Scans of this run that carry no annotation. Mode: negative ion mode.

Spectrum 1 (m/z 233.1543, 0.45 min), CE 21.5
m/z: 70.9351, 70.9393, 109.0471, 233.1544
I(rel): 33, 91, 20, 1000

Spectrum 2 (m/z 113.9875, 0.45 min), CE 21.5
m/z: 68.9942, 69.9975, 97.9298, 101.0007
I(rel): 833, 889, 1000, 137

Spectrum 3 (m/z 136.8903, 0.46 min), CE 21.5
m/z: 70.0274, 93.0443, 136.8905
I(rel): 29, 52, 1000

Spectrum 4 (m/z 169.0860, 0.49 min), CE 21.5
m/z: 70.9119, 71.0486, 71.9988, 125.0959, 134.8934, 169.0859
I(rel): 551, 124, 84, 1000, 792, 366

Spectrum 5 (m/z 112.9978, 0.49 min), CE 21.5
m/z: 68.9942, 69.9149
I(rel): 1000, 30

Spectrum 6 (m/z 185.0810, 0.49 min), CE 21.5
m/z: 61.9555, 73.9109, 99.9244, 140.8995, 141.0908, 156.8940, 185.0807
I(rel): 115, 102, 133, 135, 1000, 208, 539

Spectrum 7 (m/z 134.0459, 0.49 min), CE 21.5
m/z: 70.8968, 70.9010, 116.9194, 117.9175, 130.9207, 134.0460
I(rel): 104, 171, 1000, 153, 36, 457

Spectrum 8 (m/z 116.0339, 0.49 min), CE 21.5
m/z: 99.9242
I(rel): 1000

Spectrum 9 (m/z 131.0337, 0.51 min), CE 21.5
m/z: 82.0453, 85.0642, 87.0435, 99.9244, 113.9248, 131.0337
I(rel): 89, 165, 283, 903, 1000, 150

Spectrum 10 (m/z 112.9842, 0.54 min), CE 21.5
m/z: 68.9942, 112.9842
I(rel): 1000, 97

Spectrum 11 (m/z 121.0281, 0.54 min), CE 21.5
m/z: 50.9159, 100.0275, 121.0280
I(rel): 57, 63, 1000

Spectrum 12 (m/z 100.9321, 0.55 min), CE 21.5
m/z: 77.0669, 100.9321
I(rel): 6, 1000

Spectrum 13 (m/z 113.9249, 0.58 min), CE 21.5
m/z: 68.9942, 69.9975, 86.9688, 97.9298, 113.9248
I(rel): 156, 112, 15, 137, 1000

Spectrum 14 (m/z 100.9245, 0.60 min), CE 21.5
m/z: 70.9176, 100.9245
I(rel): 53, 1000

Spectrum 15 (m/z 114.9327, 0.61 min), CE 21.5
m/z: 68.9941, 97.9298, 99.9242, 114.9327
I(rel): 48, 65, 679, 1000

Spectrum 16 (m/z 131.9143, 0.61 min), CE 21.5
m/z: 99.9242, 100.9321, 115.9193
I(rel): 202, 52, 1000

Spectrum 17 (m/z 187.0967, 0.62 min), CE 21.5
m/z: 97.9299, 98.9377, 99.9242, 113.9248, 115.9193, 125.0959, 142.9280, 187.0968
I(rel): 86, 105, 94, 375, 68, 664, 68, 1000

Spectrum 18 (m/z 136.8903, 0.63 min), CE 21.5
m/z: 93.0330, 93.0443, 103.0997, 124.1254, 127.8388, 136.8905
I(rel): 102, 44, 25, 32, 32, 1000

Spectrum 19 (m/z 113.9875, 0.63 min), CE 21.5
m/z: 55.0734, 68.9942, 69.9976, 97.9298, 113.9878
I(rel): 103, 1000, 684, 628, 167

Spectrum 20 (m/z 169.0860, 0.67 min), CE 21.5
m/z: 70.9092, 70.9141, 93.9133, 108.1147, 125.0956, 134.8933, 153.9675, 169.0860
I(rel): 225, 337, 96, 85, 1000, 453, 93, 348

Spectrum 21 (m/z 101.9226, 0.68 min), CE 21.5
m/z: 99.9243, 101.9227
I(rel): 1000, 313

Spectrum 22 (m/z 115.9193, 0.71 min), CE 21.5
m/z: 70.9545, 70.9589, 99.9243, 115.9193
I(rel): 16, 5, 100, 1000

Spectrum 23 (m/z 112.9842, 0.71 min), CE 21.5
m/z: 68.9942, 112.9842
I(rel): 1000, 99

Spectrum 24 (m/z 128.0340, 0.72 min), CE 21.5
m/z: 93.0498, 95.9033, 95.9359, 128.0339
I(rel): 270, 274, 286, 1000

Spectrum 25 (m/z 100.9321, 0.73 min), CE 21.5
m/z: 50.0727, 100.9321
I(rel): 5, 1000

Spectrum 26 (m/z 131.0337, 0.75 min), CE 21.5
m/z: 70.0493, 85.0643, 87.0435, 99.9243, 113.9248, 131.0339
I(rel): 766, 91, 282, 787, 1000, 138

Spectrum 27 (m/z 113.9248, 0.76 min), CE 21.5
m/z: 68.9942, 69.9975, 90.1261, 97.9297, 113.9248
I(rel): 168, 108, 16, 104, 1000

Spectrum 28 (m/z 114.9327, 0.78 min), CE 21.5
m/z: 50.0030, 56.9221, 61.0798, 68.9942, 97.9300, 99.9243, 114.9326
I(rel): 23, 27, 23, 49, 91, 650, 1000

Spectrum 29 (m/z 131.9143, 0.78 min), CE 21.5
m/z: 70.7629, 99.9243, 100.9322, 115.9193
I(rel): 106, 173, 71, 1000

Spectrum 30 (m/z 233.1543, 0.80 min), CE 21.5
m/z: 83.0486, 114.9379, 143.8526, 155.9786, 188.9414, 233.1543
I(rel): 28, 20, 18, 18, 32, 1000

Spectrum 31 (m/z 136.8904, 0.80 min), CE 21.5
m/z: 86.9406, 93.0329, 93.0439, 136.8904
I(rel): 20, 46, 23, 1000

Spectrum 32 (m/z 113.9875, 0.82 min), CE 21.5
m/z: 68.9941, 69.9976, 97.9299, 113.9874
I(rel): 799, 1000, 916, 280

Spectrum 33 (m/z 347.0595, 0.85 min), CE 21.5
m/z: 68.9942, 70.0910, 112.9841
I(rel): 81, 35, 1000

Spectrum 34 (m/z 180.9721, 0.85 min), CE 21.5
m/z: 112.9842, 149.0233
I(rel): 1000, 77

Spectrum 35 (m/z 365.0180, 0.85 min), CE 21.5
m/z: 57.0330, 59.0487, 100.9321, 103.0385, 115.9192, 131.0337, 158.9743, 228.9025, 277.1214, 329.1222
I(rel): 200, 180, 211, 574, 328, 750, 1000, 70, 142, 92

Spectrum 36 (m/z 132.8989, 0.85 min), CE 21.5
m/z: 100.9321, 115.9193, 116.9197, 132.8990
I(rel): 76, 1000, 37, 117

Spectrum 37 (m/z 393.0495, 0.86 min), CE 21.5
m/z: 100.9322, 104.9524, 115.9194, 158.9744, 175.0390, 187.0969, 193.0498, 240.9283, 325.0928, 355.1031
I(rel): 214, 100, 385, 1000, 193, 59, 142, 41, 41, 383

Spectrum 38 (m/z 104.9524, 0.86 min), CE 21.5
m/z: 56.0796, 59.0172, 76.9573, 104.9524
I(rel): 169, 192, 669, 1000

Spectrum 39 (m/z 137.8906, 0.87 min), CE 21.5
m/z: 58.9568, 104.1070, 112.1443, 130.0792, 137.8904
I(rel): 45, 52, 51, 56, 1000

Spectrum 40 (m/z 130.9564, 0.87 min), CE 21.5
m/z: 57.0330, 70.0116, 85.0641, 87.0438, 98.9374, 99.9241, 100.9324, 113.9248, 115.9194, 118.8633
I(rel): 115, 61, 115, 211, 61, 284, 114, 1000, 245, 60

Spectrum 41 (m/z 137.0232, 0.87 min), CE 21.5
m/z: 93.0330, 93.0442, 137.0231
I(rel): 27, 10, 1000

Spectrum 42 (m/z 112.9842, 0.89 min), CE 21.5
m/z: 68.9942, 70.8996, 70.9036, 84.9892, 112.9841
I(rel): 1000, 111, 42, 61, 129

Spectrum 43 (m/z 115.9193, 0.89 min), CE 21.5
m/z: 70.4634, 99.9242, 115.9193
I(rel): 28, 110, 1000

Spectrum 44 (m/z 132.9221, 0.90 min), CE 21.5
m/z: 100.9321, 115.9193, 116.9194, 132.9221
I(rel): 78, 1000, 44, 209

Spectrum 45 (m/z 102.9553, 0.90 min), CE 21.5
m/z: 57.0330, 59.0486, 74.9603, 82.0331, 88.1199, 100.9245, 102.9553
I(rel): 651, 111, 1000, 75, 78, 96, 932

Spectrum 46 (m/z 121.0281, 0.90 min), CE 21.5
m/z: 61.9866, 69.3992, 121.0281
I(rel): 7, 80, 1000

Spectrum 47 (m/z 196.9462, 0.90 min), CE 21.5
m/z: 70.0007, 112.9842, 126.9032, 129.0543, 153.0910, 165.0182
I(rel): 75, 1000, 42, 62, 72, 91

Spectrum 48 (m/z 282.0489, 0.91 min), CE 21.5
m/z: 57.0088, 92.9264, 119.0486, 145.0286, 150.8844, 259.0986, 278.0424, 282.0489
I(rel): 6, 7, 18, 8, 6, 6, 6, 1000

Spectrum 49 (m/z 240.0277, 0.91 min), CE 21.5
m/z: 102.9553, 104.9525, 112.0028, 129.0181, 172.0241, 173.0083, 191.0187, 204.0502, 205.0351, 240.0285
I(rel): 303, 1000, 162, 679, 275, 297, 568, 416, 219, 797

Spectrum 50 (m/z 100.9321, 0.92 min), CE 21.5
m/z: 99.9243, 100.9245, 100.9320, 101.0228, 101.0591
I(rel): 286, 167, 1000, 9, 11

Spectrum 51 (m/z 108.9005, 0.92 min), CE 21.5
m/z: 56.3774, 70.1772, 78.0661, 80.9732, 95.2956, 108.9005
I(rel): 97, 736, 78, 95, 84, 1000

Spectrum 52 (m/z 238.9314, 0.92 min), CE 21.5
m/z: 83.0122, 94.9234, 102.9553, 112.9842, 151.1119, 167.1061, 195.1382, 207.0299
I(rel): 37, 41, 1000, 104, 66, 34, 136, 56

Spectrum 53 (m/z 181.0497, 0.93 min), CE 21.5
m/z: 112.9842, 149.0232, 181.0497
I(rel): 1000, 295, 36

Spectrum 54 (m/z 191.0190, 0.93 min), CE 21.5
m/z: 57.0330, 70.0628, 85.0279, 99.0072, 102.9472, 129.0180, 146.9372, 191.0186
I(rel): 160, 95, 137, 123, 46, 1000, 43, 82

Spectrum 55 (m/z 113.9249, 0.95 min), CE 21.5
m/z: 53.0093, 53.0803, 68.9942, 69.9976, 70.1024, 88.1035, 97.9298, 113.9248
I(rel): 23, 18, 205, 221, 57, 21, 96, 1000

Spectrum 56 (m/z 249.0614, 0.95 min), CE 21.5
m/z: 72.9916, 80.9637, 99.0071, 103.0386, 112.9842, 115.0024, 117.0540, 161.0443
I(rel): 47, 30, 48, 62, 1000, 87, 105, 131

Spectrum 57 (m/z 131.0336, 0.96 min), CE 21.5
m/z: 69.9543, 69.9584, 85.0644, 87.0436, 99.9243, 100.9321, 113.9248, 115.9193, 116.9194, 131.0335
I(rel): 299, 63, 115, 111, 204, 379, 344, 1000, 73, 75

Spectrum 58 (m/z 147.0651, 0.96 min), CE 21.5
m/z: 71.0125, 71.0487, 89.0232, 90.9320, 99.0438, 102.9306, 117.9176, 122.9363, 139.1542, 147.0650
I(rel): 51, 149, 67, 77, 89, 85, 116, 40, 45, 1000

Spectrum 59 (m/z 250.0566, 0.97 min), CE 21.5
m/z: 70.8835, 70.8876, 99.0071, 112.0027, 112.9842, 129.0179, 144.0289, 172.0239, 173.0078, 204.0508
I(rel): 197, 248, 240, 646, 234, 1000, 630, 656, 368, 266

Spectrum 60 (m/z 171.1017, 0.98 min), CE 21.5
m/z: 83.0123, 84.0075, 102.9554, 109.0644, 112.0024, 127.0751, 127.1114, 142.0135, 153.0907, 171.1016
I(rel): 32, 13, 74, 10, 26, 151, 32, 25, 11, 1000

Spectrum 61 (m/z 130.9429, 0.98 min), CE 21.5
m/z: 57.0331, 59.0123, 85.0643, 87.0437, 99.9244, 100.9320, 101.0591, 113.9248, 115.9193, 116.9198
I(rel): 47, 39, 662, 155, 158, 399, 38, 317, 1000, 79

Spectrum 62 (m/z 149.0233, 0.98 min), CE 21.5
m/z: 120.9532, 121.0281, 149.0232
I(rel): 33, 738, 1000

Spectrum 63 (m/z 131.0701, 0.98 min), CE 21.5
m/z: 57.0330, 59.0124, 85.0643, 87.0437, 99.9242, 100.9320, 113.9247, 115.9193, 116.9195, 131.0700
I(rel): 27, 36, 377, 100, 173, 241, 208, 687, 64, 1000

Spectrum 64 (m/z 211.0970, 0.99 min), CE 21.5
m/z: 167.1067, 193.0863, 211.0969
I(rel): 1000, 31, 438

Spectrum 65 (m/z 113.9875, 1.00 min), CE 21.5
m/z: 68.9942, 69.9976, 72.0400, 97.9298, 113.9876
I(rel): 1000, 825, 50, 207, 153

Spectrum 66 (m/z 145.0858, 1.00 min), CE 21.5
m/z: 83.0487, 99.0800, 99.9243, 100.9321, 101.0592, 101.9322, 115.9193, 116.9194, 116.9271, 145.0858
I(rel): 38, 594, 52, 402, 61, 47, 916, 104, 29, 1000

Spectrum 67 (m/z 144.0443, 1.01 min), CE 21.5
m/z: 99.0800, 100.9321, 101.0593, 115.9193, 116.9271, 144.0443
I(rel): 127, 197, 21, 551, 19, 1000

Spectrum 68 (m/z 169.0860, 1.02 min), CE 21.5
m/z: 71.0486, 97.0643, 125.0592, 125.0958, 169.0859
I(rel): 59, 36, 33, 1000, 435

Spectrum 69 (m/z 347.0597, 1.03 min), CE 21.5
m/z: 68.9942, 112.9841
I(rel): 71, 1000

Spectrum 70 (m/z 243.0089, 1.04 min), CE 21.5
m/z: 59.0123, 129.0181, 173.0079, 174.9549, 191.0186, 199.1334, 205.0352, 210.9827, 225.1127, 225.1486
I(rel): 999, 912, 817, 1000, 973, 570, 653, 648, 665, 753

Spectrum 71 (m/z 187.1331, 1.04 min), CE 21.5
m/z: 59.0123, 99.9242, 125.0958, 126.0993, 129.0543, 129.0906, 143.1066, 169.0859, 169.1223, 187.1328
I(rel): 80, 42, 915, 40, 118, 44, 127, 177, 43, 1000

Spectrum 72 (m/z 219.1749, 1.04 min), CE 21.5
m/z: 57.0331, 69.9744, 85.0279, 99.0073, 111.0073, 112.9865, 129.0180, 173.0083, 173.1172, 219.1749
I(rel): 66, 80, 78, 198, 87, 56, 333, 103, 67, 1000

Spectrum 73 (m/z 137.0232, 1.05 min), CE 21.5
m/z: 93.0328, 108.0200, 137.0231
I(rel): 11, 10, 1000

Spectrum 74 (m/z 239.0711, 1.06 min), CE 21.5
m/z: 83.0122, 93.0331, 117.0335, 151.1116, 167.1066, 167.1433, 195.1014, 195.1383, 211.0967, 239.0710
I(rel): 27, 269, 12, 51, 20, 13, 14, 160, 10, 1000

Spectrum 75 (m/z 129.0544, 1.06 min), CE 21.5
m/z: 57.0329, 85.0280, 99.9246, 114.8467, 129.0543
I(rel): 279, 416, 272, 228, 1000

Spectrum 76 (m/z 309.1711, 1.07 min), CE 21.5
m/z: 99.0073, 171.1015, 179.1062, 208.1101, 209.1539, 221.1896, 247.1702, 265.1805, 291.1962, 309.1709
I(rel): 627, 126, 66, 55, 385, 56, 57, 317, 299, 1000

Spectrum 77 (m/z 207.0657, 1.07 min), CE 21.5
m/z: 70.8858, 70.8900, 93.0332, 143.1849, 162.9820, 173.8984, 184.9987, 191.9884, 207.0656
I(rel): 66, 23, 150, 14, 72, 17, 15, 22, 1000

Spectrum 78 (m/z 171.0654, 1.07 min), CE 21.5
m/z: 71.0484, 99.0799, 99.9241, 112.0025, 115.9193, 125.0960, 127.0751, 127.1114, 153.0908, 171.0662
I(rel): 43, 47, 42, 34, 85, 51, 1000, 445, 158, 343

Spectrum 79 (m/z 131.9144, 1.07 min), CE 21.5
m/z: 99.9242, 100.9321, 115.9193
I(rel): 241, 57, 1000

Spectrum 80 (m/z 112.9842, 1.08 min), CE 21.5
m/z: 68.9942, 112.9841
I(rel): 1000, 96

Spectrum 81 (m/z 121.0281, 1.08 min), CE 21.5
m/z: 70.8993, 70.9035, 121.0281
I(rel): 9, 6, 1000

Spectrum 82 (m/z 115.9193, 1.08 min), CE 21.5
m/z: 70.4624, 99.9243, 115.9193
I(rel): 21, 106, 1000

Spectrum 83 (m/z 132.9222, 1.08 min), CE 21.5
m/z: 100.9321, 115.9193, 116.9198, 132.9221
I(rel): 62, 1000, 43, 191

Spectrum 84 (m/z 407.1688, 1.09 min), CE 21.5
m/z: 68.9942, 112.9841
I(rel): 72, 1000

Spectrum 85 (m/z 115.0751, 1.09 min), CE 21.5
m/z: 68.9942, 71.0486, 97.9297, 99.0436, 99.9243, 115.0751
I(rel): 130, 32, 85, 54, 1000, 259

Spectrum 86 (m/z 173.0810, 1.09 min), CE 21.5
m/z: 57.0329, 59.0123, 99.9243, 111.0798, 115.9192, 116.9271, 127.1115, 129.0907, 155.1065, 173.0813
I(rel): 69, 1000, 57, 172, 72, 63, 484, 71, 104, 579

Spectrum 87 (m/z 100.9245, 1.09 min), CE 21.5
m/z: 99.9243, 100.9020, 100.9245, 100.9321, 100.9659, 101.0594
I(rel): 401, 9, 639, 1000, 9, 29

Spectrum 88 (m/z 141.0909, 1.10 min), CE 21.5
m/z: 99.0799, 119.1166, 122.1591, 141.0909
I(rel): 50, 14, 13, 1000

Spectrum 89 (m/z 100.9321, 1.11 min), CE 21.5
m/z: 99.9243, 100.9245, 100.9321, 100.9593, 101.0592
I(rel): 374, 559, 1000, 8, 26

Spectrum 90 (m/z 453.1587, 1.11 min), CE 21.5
m/z: 69.9062, 69.9104, 100.9321, 112.9840, 115.9193, 158.9743
I(rel): 61, 150, 160, 72, 331, 1000

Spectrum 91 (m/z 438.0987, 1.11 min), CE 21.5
m/z: 99.9242, 100.9322, 115.9193, 116.9271, 144.9222, 145.9299, 171.9465, 358.0880, 393.0490, 393.1010
I(rel): 239, 223, 498, 182, 761, 43, 71, 173, 41, 1000

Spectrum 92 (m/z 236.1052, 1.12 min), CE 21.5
m/z: 192.1155, 218.0943, 236.1050
I(rel): 17, 11, 1000

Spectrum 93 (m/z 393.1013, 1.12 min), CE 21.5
m/z: 99.9243, 100.9245, 112.9842, 115.9193, 116.9269, 171.9458, 320.0719, 336.0317, 375.0916, 393.1010
I(rel): 33, 12, 8, 7, 40, 113, 44, 30, 18, 1000

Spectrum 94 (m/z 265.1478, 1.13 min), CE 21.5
m/z: 96.9583, 265.1477
I(rel): 12, 1000

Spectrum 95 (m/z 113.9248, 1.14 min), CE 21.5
m/z: 59.0486, 68.9942, 69.9975, 97.9298, 113.9248
I(rel): 20, 477, 324, 90, 1000

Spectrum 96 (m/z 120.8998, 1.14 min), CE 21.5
m/z: 54.3257, 58.7680, 70.3289, 70.3330, 87.8136, 97.2682, 115.7910, 120.9000
I(rel): 123, 135, 189, 1000, 152, 142, 122, 177

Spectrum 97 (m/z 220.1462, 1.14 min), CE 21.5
m/z: 69.0330, 71.0487, 121.0280, 134.0359, 149.0958, 177.0914, 207.1380, 220.1464
I(rel): 10, 25, 14, 11, 10, 16, 6, 1000

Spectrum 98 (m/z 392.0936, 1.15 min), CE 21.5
m/z: 70.9195, 70.9238, 99.9243, 115.9197, 116.9270, 127.9559, 128.0339, 142.9431, 171.9456, 320.0723
I(rel): 127, 112, 1000, 181, 494, 84, 84, 105, 379, 184

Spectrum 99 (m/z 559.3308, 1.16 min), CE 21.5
m/z: 265.1477
I(rel): 1000

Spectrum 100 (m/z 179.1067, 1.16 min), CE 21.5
m/z: 115.9193, 179.1067
I(rel): 11, 1000

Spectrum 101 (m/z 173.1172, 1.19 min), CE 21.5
m/z: 59.0123, 70.8859, 99.9242, 111.0802, 115.9194, 116.9270, 127.1113, 129.8778, 136.8902, 173.1172
I(rel): 107, 185, 201, 347, 122, 180, 172, 505, 155, 1000

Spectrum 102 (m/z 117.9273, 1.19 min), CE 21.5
m/z: 99.9243, 100.9243, 101.9225, 117.9272
I(rel): 420, 83, 23, 1000

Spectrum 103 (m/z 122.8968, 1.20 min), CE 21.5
m/z: 60.4731, 70.9656, 95.4067
I(rel): 167, 1000, 185

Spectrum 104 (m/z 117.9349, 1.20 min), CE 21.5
m/z: 53.0167, 70.9957, 70.9999, 99.9243, 100.9246, 101.9228
I(rel): 31, 102, 43, 1000, 203, 71

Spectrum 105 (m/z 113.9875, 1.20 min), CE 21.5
m/z: 68.9942, 69.9976, 97.9298, 113.9876
I(rel): 1000, 926, 276, 156

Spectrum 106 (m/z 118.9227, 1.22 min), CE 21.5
m/z: 69.0795, 69.0838, 81.0415, 86.0735, 93.1014, 100.9244, 118.9228
I(rel): 339, 122, 20, 16, 19, 35, 1000

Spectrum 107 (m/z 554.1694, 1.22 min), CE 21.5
m/z: 100.9322, 115.9193, 158.9743
I(rel): 103, 259, 1000

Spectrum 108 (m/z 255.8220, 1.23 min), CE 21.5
m/z: 59.0123, 70.0431, 70.0474, 99.9244, 101.0593, 116.9269, 211.1697, 212.1729, 219.8449, 255.8216
I(rel): 188, 79, 142, 31, 246, 35, 564, 89, 1000, 173

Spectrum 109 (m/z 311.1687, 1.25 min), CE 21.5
m/z: 121.1008, 139.1115, 163.8393, 171.1016, 185.1172, 201.1124, 211.1333, 275.2015, 293.2125, 311.1685
I(rel): 16, 67, 19, 350, 27, 58, 15, 46, 138, 1000

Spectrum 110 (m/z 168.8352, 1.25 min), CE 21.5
m/z: 63.9534, 125.0957, 134.8643, 134.8932, 168.8352
I(rel): 28, 598, 202, 441, 1000

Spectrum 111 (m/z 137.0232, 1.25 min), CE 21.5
m/z: 93.0328, 93.0445, 99.9241, 137.0231
I(rel): 92, 66, 63, 1000

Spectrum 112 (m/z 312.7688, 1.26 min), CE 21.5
m/z: 63.9495, 163.8391, 171.1018, 172.1049, 173.8682, 202.1168, 238.7670, 280.9611, 294.2143
I(rel): 40, 1000, 76, 117, 44, 48, 52, 43, 82

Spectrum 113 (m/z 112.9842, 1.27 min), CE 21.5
m/z: 68.9942, 112.9841
I(rel): 1000, 93

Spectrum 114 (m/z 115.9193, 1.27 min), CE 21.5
m/z: 99.9242, 115.9193
I(rel): 99, 1000

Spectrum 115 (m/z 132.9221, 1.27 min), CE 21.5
m/z: 100.9320, 115.9193, 116.9193, 132.9220
I(rel): 62, 1000, 45, 212

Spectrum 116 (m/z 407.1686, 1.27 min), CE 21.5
m/z: 68.9942, 112.9842
I(rel): 88, 1000

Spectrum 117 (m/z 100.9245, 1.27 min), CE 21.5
m/z: 99.9243, 100.9245, 100.9321, 100.9626, 101.0594
I(rel): 404, 672, 1000, 7, 9

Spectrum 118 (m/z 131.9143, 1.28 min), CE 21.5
m/z: 99.9242, 100.9319, 115.9193
I(rel): 199, 66, 1000

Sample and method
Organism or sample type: Solanum lycopersicum
MS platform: Thermo Q Exactive Plus Orbitrap
Method: C30 reversed phase, negative mode
Material: roots
Strain: Moneymaker
Extract: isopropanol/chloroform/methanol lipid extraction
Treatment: hypoxia (48 h waterlogging)
This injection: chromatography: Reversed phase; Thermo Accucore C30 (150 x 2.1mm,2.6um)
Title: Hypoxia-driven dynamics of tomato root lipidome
